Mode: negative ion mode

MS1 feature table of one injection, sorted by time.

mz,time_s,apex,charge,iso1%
409.174,307,2.9e1,-,-
949.313,307,9.1e0,-,-
193.052,307,9.1e0,-,-
183.017,307,1.7e1,-,-
615.201,307,1.4e1,-,-
168.836,307,1.2e1,-,-
679.137,308,3.9e1,-,-
172.835,308,1.6e1,-,-
532.095,308,1.5e1,-,-
146.935,309,1.4e1,-,-
115.922,309,1.1e1,-,-
170.835,310,1.6e1,-,-
160.846,310,1.0e1,-,-
711.138,310,9.1e0,-,-
127.870,310,5.1e0,-,-
799.214,310,2.6e1,-,-
136.073,310,1.4e1,-,-
450.096,310,1.3e1,-,-
174.835,310,8.1e0,-,-
427.103,311,4.0e1,-,-
249.135,311,1.5e1,-,-
536.311,311,9.1e0,-,-
434.047,312,3.4e1,-,-
172.831,312,1.4e1,-,-
733.056,312,7.1e0,-,-
577.160,312,4.4e1,-,-
353.099,312,2.4e1,-,-
125.868,312,1.1e1,-,-
577.153,313,4.8e1,-,-
161.044,313,9.1e0,-,-
761.270,313,9.1e0,-,-
103.921,314,1.0e1,-,-
923.318,314,1.0e1,-,-
791.259,314,1.0e1,-,-
134.864,314,9.6e0,-,-
445.099,315,9.1e0,-,-
121.028,316,3.0e1,-,-
500.152,316,6.0e1,-,-
102.947,316,2.3e1,-,-
554.060,316,1.8e1,-,-
925.260,316,1.3e1,-,-
787.236,316,1.2e1,-,-
501.157,317,6.3e1,-,-
731.207,317,9.1e0,-,-
753.217,317,5.3e1,1,52
577.001,317,2.9e1,-,-
515.001,318,1.3e1,-,-
591.190,318,1.1e1,-,-
103.919,318,1.3e1,-,-
146.934,318,1.0e1,-,-
447.069,319,9.1e0,-,-
678.124,319,2.9e1,-,-
781.286,319,2.8e1,-,-
164.041,319,8.9e0,-,-
731.052,320,1.5e1,-,-
977.280,320,1.1e1,-,-
532.087,320,2.6e1,-,-
420.131,320,1.8e1,-,-
206.970,320,1.4e1,-,-
854.281,320,1.4e1,-,-
127.873,320,1.1e1,-,-
579.322,321,7.1e0,-,-
759.254,322,2.8e1,-,-
183.014,322,1.9e1,-,-
468.032,322,1.6e1,-,-
758.229,323,3.5e1,-,-
134.866,323,9.3e0,-,-
102.949,323,1.5e1,-,-
125.869,323,1.0e1,-,-
101.936,323,7.1e0,-,-
678.134,324,2.2e1,-,-
887.287,324,1.6e1,-,-
179.104,324,4.9e1,-,-
759.226,324,2.8e1,-,-
117.926,324,8.7e0,-,-
135.116,325,1.1e1,-,-
646.065,325,8.1e0,-,-
742.055,326,3.2e1,-,-
606.153,326,1.9e1,-,-
115.921,326,1.7e1,-,-
681.068,326,5.5e1,-,-
677.132,326,5.5e1,-,-
695.079,326,4.9e1,-,-
501.149,326,4.9e1,-,-
732.086,326,4.1e1,-,-
1239.278,326,3.7e1,-,-
703.076,326,2.6e1,-,-
224.065,326,2.2e1,-,-
419.089,326,1.8e1,-,-
743.266,326,8.1e0,-,-
765.032,326,7.1e0,-,-
1238.257,327,6.1e1,-,-
639.142,327,3.5e1,-,-
707.121,327,2.9e1,-,-
605.141,327,2.4e1,-,-
296.081,327,6.8e0,-,-
476.027,327,6.1e0,-,-
853.003,327,3.0e1,-,-
675.105,327,2.9e1,-,-
735.097,327,2.5e1,-,-
561.116,327,1.4e1,-,-
368.110,327,1.4e1,-,-
277.074,328,5.0e1,-,-
734.084,328,3.9e1,-,-
681.363,328,3.0e1,-,-
427.101,328,2.3e1,-,-
684.057,328,1.8e1,-,-
836.996,328,1.7e1,-,-
368.102,328,1.6e1,-,-
698.081,328,1.5e1,-,-
683.374,328,1.2e1,-,-
1184.339,328,1.1e1,-,-
521.317,328,6.1e0,-,-
701.077,328,2.5e1,-,-
577.138,328,2.5e1,-,-
100.931,329,1.0e1,-,-
733.074,329,1.9e1,-,-
117.930,330,1.2e1,-,-
761.237,331,1.2e1,-,-
821.301,331,1.0e1,-,-
719.057,332,8.1e0,-,-
223.062,332,5.3e1,-,-
535.307,332,2.7e1,-,-
997.305,332,6.0e0,-,-
757.223,333,5.8e1,-,-
183.016,333,2.1e1,-,-
501.174,333,1.5e1,-,-
122.060,333,1.4e1,-,-
730.042,333,1.2e1,-,-
178.976,333,9.1e0,-,-
145.929,333,8.1e0,-,-
132.869,333,6.1e0,-,-
757.231,333,5.8e1,-,-
909.338,333,9.1e0,-,-
125.095,333,7.7e0,-,-
257.125,334,3.6e1,-,-
682.065,334,5.1e0,-,-
543.174,334,1.1e1,-,-
857.139,334,6.1e0,-,-
103.920,335,1.3e1,-,-
737.108,335,9.1e0,-,-
132.869,335,6.1e0,-,-
170.831,335,1.7e1,-,-
810.316,335,5.1e0,-,-
759.198,336,7.1e0,-,-
183.012,336,2.7e1,-,-
173.870,336,9.1e0,-,-
823.308,336,5.1e0,-,-
102.947,337,2.0e1,-,-
134.991,337,8.1e0,-,-
554.108,337,8.1e0,-,-
807.216,337,5.1e0,-,-
134.862,338,8.1e0,-,-
815.247,338,5.9e0,-,-
523.349,338,3.4e1,-,-
838.328,338,1.1e1,-,-
850.289,338,6.1e0,-,-
117.928,339,9.1e0,-,-
745.255,339,2.2e1,-,-
717.063,339,7.1e0,-,-
225.110,340,5.5e1,-,-
387.165,340,2.8e1,-,-
837.313,340,2.5e1,-,-
170.828,340,2.0e1,-,-
486.084,340,1.8e1,-,-
723.368,340,1.3e1,-,-
845.200,340,5.1e0,-,-
181.124,340,2.0e1,-,-
207.099,340,1.4e1,-,-
181.117,341,1.7e1,-,-
160.847,341,9.4e0,-,-
174.829,341,8.1e0,-,-
835.339,341,3.3e1,-,-
869.297,341,1.1e1,-,-
795.288,341,6.1e0,-,-
575.134,342,5.6e1,1,47
543.164,342,4.9e1,-,-
349.093,342,1.5e1,-,-
127.871,342,9.1e0,-,-
112.984,342,2.1e1,-,-
183.013,342,1.5e1,-,-
680.043,342,7.1e0,-,-
521.327,343,3.1e1,-,-
494.099,343,2.1e1,-,-
170.834,343,2.0e1,-,-
754.239,343,8.1e0,-,-
543.155,343,5.1e1,-,-
587.153,343,2.7e1,-,-
172.830,343,1.7e1,-,-
1181.347,343,1.6e1,-,-
787.233,344,2.9e1,-,-
742.055,345,2.5e1,-,-
682.075,345,2.2e1,-,-
853.017,345,2.2e1,-,-
844.989,345,1.2e1,-,-
688.087,345,1.1e1,-,-
656.107,345,1.0e1,-,-
578.154,345,9.9e0,-,-
561.328,345,9.2e0,-,-
1236.248,345,6.2e1,-,-
613.144,345,5.7e1,1,34
690.080,345,5.6e1,-,-
726.061,345,4.6e1,-,-
689.066,345,4.2e1,-,-
224.059,345,2.8e1,-,-
679.136,345,2.8e1,-,-
695.096,345,2.6e1,-,-
493.101,345,2.3e1,-,-
837.303,345,2.1e1,-,-
1272.206,345,9.1e0,-,-
137.008,346,5.4e1,-,-
717.076,346,3.6e1,-,-
732.085,346,3.3e1,-,-
205.051,346,2.6e1,-,-
683.049,346,2.4e1,-,-
639.148,346,2.2e1,-,-
675.118,346,2.2e1,-,-
606.153,346,1.9e1,-,-
659.134,346,1.0e1,-,-
164.047,346,9.2e0,-,-
387.171,346,9.1e0,-,-
734.089,346,3.3e1,-,-
1238.267,346,2.5e1,-,-
247.066,346,1.2e1,-,-
100.933,346,1.1e1,-,-
551.142,346,9.7e0,-,-
503.175,346,8.1e0,-,-
808.019,347,2.2e1,1,50
623.153,347,1.7e1,-,-
727.047,347,2.7e1,-,-
369.109,347,1.3e1,-,-
701.073,348,2.0e1,1,47
839.281,348,1.8e1,-,-
809.279,348,1.7e1,-,-
146.937,348,1.0e1,-,-
781.276,348,6.1e0,-,-
577.151,348,1.4e1,-,-
740.056,349,7.1e0,-,-
385.159,349,5.1e0,-,-
519.319,349,1.0e1,-,-
174.825,349,9.1e0,-,-
746.289,350,1.2e1,-,-
554.100,351,1.2e1,-,-
464.099,351,4.1e1,-,-
115.920,351,1.1e1,-,-
695.097,352,6.1e0,-,-
160.838,352,9.0e0,-,-
600.132,352,8.2e0,-,-
521.326,353,5.9e1,-,-
837.310,353,2.6e1,-,-
123.907,354,5.1e0,-,-
168.833,354,1.6e1,-,-
546.094,354,1.3e1,-,-
543.179,354,1.1e1,-,-
102.948,355,2.0e1,-,-
174.840,355,7.5e0,-,-
408.206,355,6.1e0,-,-
172.833,355,2.0e1,-,-
520.313,356,2.1e1,-,-
103.917,356,1.3e1,-,-
819.265,356,1.3e1,-,-
517.152,356,7.1e0,-,-
145.932,356,6.4e0,-,-
795.262,356,6.1e0,-,-
959.277,357,6.2e1,1,51
100.924,357,1.1e1,-,-
587.138,357,8.1e0,-,-
134.864,357,7.7e0,-,-
519.312,357,5.7e1,-,-
125.872,357,1.0e1,-,-
736.091,358,1.4e1,-,-
117.925,358,8.7e0,-,-
183.015,358,1.9e1,-,-
430.114,359,2.2e1,-,-
172.828,359,2.1e1,-,-
677.129,359,2.0e1,-,-
146.937,359,8.1e0,-,-
556.060,359,5.6e1,-,-
955.224,359,4.4e1,1,42
991.195,359,4.2e1,-,-
998.257,359,2.1e1,-,-
566.987,359,1.5e1,-,-
931.233,359,1.4e1,-,-
498.088,359,9.1e0,-,-
529.020,360,5.7e1,-,-
591.009,360,4.6e1,-,-
1008.133,360,4.2e1,1,82
481.109,360,3.5e1,-,-
613.956,360,3.2e1,-,-
573.034,360,3.2e1,-,-
571.019,360,2.8e1,-,-
170.830,360,2.3e1,-,-
557.055,360,2.1e1,-,-
558.050,360,2.0e1,-,-
152.894,360,1.9e1,-,-
1436.408,360,1.2e1,-,-
495.100,360,5.5e1,-,-
1007.151,360,4.7e1,-,-
571.031,360,3.5e1,-,-
586.020,360,1.8e1,-,-
115.917,360,1.7e1,-,-
874.255,360,1.2e1,-,-
311.915,360,7.1e0,-,-
977.184,361,5.5e1,1,42
611.971,361,3.6e1,-,-
496.088,361,3.0e1,-,-
530.031,361,1.4e1,-,-
476.450,361,1.1e1,-,-
353.099,361,4.1e1,-,-
573.017,361,2.8e1,-,-
998.284,361,2.1e1,-,-
662.999,361,1.4e1,-,-
160.842,361,1.3e1,-,-
560.059,362,1.6e1,-,-
535.313,362,6.1e0,-,-
521.334,363,2.9e1,-,-
336.040,363,2.3e1,-,-
367.099,363,3.0e1,-,-
430.115,363,3.0e1,-,-
449.062,363,1.7e1,-,-
693.088,363,1.5e1,-,-
482.087,363,9.4e0,-,-
690.079,364,3.8e1,-,-
594.183,364,1.9e1,-,-
223.059,364,3.7e1,-,-
183.009,364,1.8e1,-,-
117.928,364,1.3e1,-,-
737.101,366,8.3e0,-,-
677.112,367,1.7e1,-,-
563.331,367,1.5e1,-,-
178.847,367,7.1e0,-,-
101.026,367,8.1e0,-,-
787.273,368,5.1e0,-,-
127.865,368,1.1e1,-,-
172.830,369,1.7e1,-,-
117.928,369,1.6e1,-,-
206.971,369,1.2e1,-,-
787.248,369,8.2e0,-,-
114.935,369,5.2e0,-,-
523.325,369,8.1e0,-,-
573.154,370,2.3e1,-,-
699.073,370,1.5e1,-,-
692.097,370,2.1e1,-,-
182.858,370,7.5e0,-,-
134.892,371,7.4e0,-,-
726.065,371,7.1e0,-,-
691.085,371,5.1e1,-,-
803.296,371,2.4e1,-,-
837.314,372,2.2e1,-,-
906.206,372,5.1e0,-,-
736.078,372,3.4e1,-,-
561.326,372,1.7e1,1,35
716.040,372,1.0e1,-,-
641.105,372,9.1e0,-,-
118.989,372,7.1e0,-,-
223.061,373,3.4e1,-,-
168.833,373,1.1e1,-,-
824.323,373,1.1e1,-,-
159.872,373,8.1e0,-,-
680.102,373,6.1e0,-,-
677.118,373,1.3e1,-,-
853.303,374,3.6e1,-,-
478.103,374,1.4e1,-,-
168.837,374,1.1e1,-,-
307.082,374,6.1e0,-,-
137.006,375,3.6e1,-,-
726.049,375,1.2e1,-,-
160.836,375,1.2e1,-,-
217.875,375,5.1e0,-,-
172.833,375,1.9e1,-,-
876.243,375,9.1e0,-,-
681.064,375,9.1e0,-,-
427.122,375,5.1e0,-,-
690.075,376,4.7e1,-,-
579.332,376,7.8e0,-,-
118.996,376,5.1e0,-,-
692.088,376,1.6e1,-,-
838.308,376,1.1e1,-,-
683.046,377,7.1e0,-,-
716.026,377,6.1e0,-,-
100.933,377,1.2e1,-,-
128.927,378,6.1e0,-,-
640.103,379,4.5e1,-,-
118.929,379,6.1e0,-,-
127.868,380,1.3e1,-,-
469.151,380,1.1e1,-,-
206.968,380,1.0e1,-,-
565.343,380,7.6e0,-,-
141.863,380,7.1e0,-,-
595.096,381,2.2e1,1,46
178.967,381,5.1e0,-,-
179.106,381,3.0e1,-,-
349.032,381,7.1e0,-,-
438.025,382,2.2e1,-,-
103.920,382,1.5e1,-,-
692.078,382,1.5e1,-,-
677.119,382,1.1e1,-,-
101.933,382,5.4e0,-,-
223.097,382,1.7e1,-,-
125.871,383,2.2e1,-,-
